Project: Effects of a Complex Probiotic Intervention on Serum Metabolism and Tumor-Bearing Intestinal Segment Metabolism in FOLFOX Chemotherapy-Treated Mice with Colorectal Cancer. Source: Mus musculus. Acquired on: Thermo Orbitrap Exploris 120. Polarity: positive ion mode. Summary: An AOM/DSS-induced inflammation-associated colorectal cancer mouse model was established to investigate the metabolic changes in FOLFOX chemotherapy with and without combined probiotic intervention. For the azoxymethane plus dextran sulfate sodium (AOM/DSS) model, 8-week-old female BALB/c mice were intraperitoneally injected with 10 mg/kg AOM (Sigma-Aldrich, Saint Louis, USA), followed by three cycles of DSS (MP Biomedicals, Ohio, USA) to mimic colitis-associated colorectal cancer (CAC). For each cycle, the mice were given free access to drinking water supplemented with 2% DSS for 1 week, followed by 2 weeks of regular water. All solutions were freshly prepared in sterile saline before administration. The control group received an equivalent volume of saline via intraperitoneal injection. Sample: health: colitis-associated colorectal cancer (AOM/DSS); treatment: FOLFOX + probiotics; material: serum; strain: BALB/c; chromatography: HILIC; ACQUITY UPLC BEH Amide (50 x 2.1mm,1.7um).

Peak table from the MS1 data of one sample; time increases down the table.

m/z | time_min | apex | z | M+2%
171.076 | 3.77 | 7.4e4 | - | -
496.421 | 3.77 | 6.8e4 | - | -
208.181 | 3.77 | 6.3e4 | - | -
276.144 | 3.79 | 1.0e6 | - | -
400.196 | 3.79 | 7.2e5 | - | -
416.117 | 3.79 | 6.2e5 | - | -
188.992 | 3.79 | 5.4e5 | - | -
286.151 | 3.79 | 4.6e5 | - | -
217.155 | 3.79 | 1.9e5 | - | -
184.980 | 3.79 | 1.9e5 | - | -
203.150 | 3.79 | 1.5e5 | - | -
527.145 | 3.79 | 1.2e5 | - | -
81.045 | 3.79 | 9.9e4 | - | -
188.103 | 3.79 | 8.4e4 | - | -
302.160 | 3.80 | 2.3e6 | - | -
112.087 | 3.80 | 6.0e5 | - | -
225.207 | 3.80 | 5.0e5 | 1 | -
430.162 | 3.80 | 2.1e5 | - | -
353.030 | 3.80 | 1.4e5 | - | -
288.088 | 3.80 | 1.2e5 | - | -
212.101 | 3.80 | 9.8e4 | - | -
187.031 | 3.80 | 5.9e4 | - | -
540.448 | 3.80 | 5.1e4 | - | -
169.058 | 3.81 | 2.8e6 | 1 | -
84.044 | 3.81 | 2.0e6 | - | -
216.063 | 3.81 | 5.4e5 | - | -
334.186 | 3.81 | 5.2e5 | - | -
359.125 | 3.81 | 4.3e5 | - | -
172.083 | 3.81 | 2.4e5 | - | -
375.099 | 3.81 | 1.6e5 | - | -
176.092 | 3.81 | 1.5e5 | - | -
402.099 | 3.81 | 9.1e4 | - | -
198.124 | 3.81 | 8.6e4 | - | -
130.044 | 3.81 | 8.2e4 | - | -
459.288 | 3.81 | 6.9e4 | - | -
167.022 | 3.81 | 6.9e4 | - | -
180.979 | 3.81 | 5.8e4 | - | -
177.025 | 3.81 | 5.8e4 | - | -
224.128 | 3.81 | 5.3e4 | - | -
190.144 | 3.81 | 5.2e4 | - | -
351.182 | 3.81 | 5.2e4 | - | -
273.043 | 3.81 | 5.1e4 | - | -
332.171 | 3.82 | 1.4e6 | - | -
133.061 | 3.82 | 3.3e5 | - | -
147.084 | 3.82 | 2.1e5 | - | -
126.103 | 3.82 | 9.9e4 | - | -
130.056 | 3.82 | 7.9e4 | - | -
211.144 | 3.82 | 7.5e4 | - | -
189.135 | 3.82 | 7.1e4 | - | -
76.076 | 3.82 | 6.9e4 | - | -
171.089 | 3.82 | 6.1e4 | - | -
165.066 | 3.82 | 5.6e4 | - | -
274.910 | 3.82 | 4.5e4 | - | -
106.050 | 3.84 | 3.9e5 | - | -
365.106 | 3.84 | 2.7e5 | - | -
87.055 | 3.84 | 1.2e5 | - | -
91.050 | 3.84 | 8.4e4 | - | -
265.116 | 3.84 | 7.0e4 | - | -
255.065 | 3.84 | 6.9e4 | - | -
140.057 | 3.84 | 5.7e4 | - | -
234.918 | 3.84 | 5.4e4 | - | -
381.079 | 3.84 | 5.4e4 | - | -
298.000 | 3.84 | 5.1e4 | - | -
288.144 | 3.85 | 1.3e6 | 1 | -
220.067 | 3.85 | 2.1e5 | - | -
141.077 | 3.85 | 1.3e5 | - | -
388.118 | 3.85 | 7.0e4 | - | -
178.058 | 3.85 | 5.6e4 | - | -
85.029 | 3.85 | 4.5e4 | - | -
198.085 | 3.86 | 2.0e6 | 1 | -
159.077 | 3.86 | 1.2e6 | 1 | -
310.154 | 3.86 | 1.2e5 | - | -
192.098 | 3.86 | 1.1e5 | - | -
158.093 | 3.86 | 5.1e4 | - | -
173.104 | 3.86 | 4.9e4 | - | -
148.061 | 3.88 | 2.5e6 | 1 | -
214.059 | 3.88 | 5.4e5 | 1 | 8
136.064 | 3.88 | 4.1e5 | - | -
383.204 | 3.88 | 3.8e5 | 1 | -
102.055 | 3.88 | 3.5e5 | - | -
113.082 | 3.88 | 2.2e5 | - | -
89.055 | 3.88 | 2.0e5 | - | -
107.066 | 3.88 | 1.3e5 | - | -
676.830 | 3.88 | 1.1e5 | - | -
382.057 | 3.88 | 8.5e4 | - | -
153.071 | 3.88 | 8.3e4 | - | -
366.089 | 3.88 | 8.0e4 | - | -
281.107 | 3.88 | 7.0e4 | - | -
92.037 | 3.88 | 6.4e4 | - | -
154.074 | 3.89 | 3.0e6 | - | -
357.213 | 3.89 | 4.4e5 | 1 | -
707.421 | 3.89 | 3.8e5 | 1 | -
309.129 | 3.89 | 2.4e5 | 1 | -
418.193 | 3.89 | 2.4e5 | - | -
158.118 | 3.89 | 1.6e5 | - | -
225.121 | 3.89 | 1.6e5 | - | -
214.006 | 3.89 | 1.5e5 | - | -
220.020 | 3.89 | 1.3e5 | - | -
192.024 | 3.89 | 1.1e5 | - | -
96.056 | 3.89 | 1.0e5 | - | -
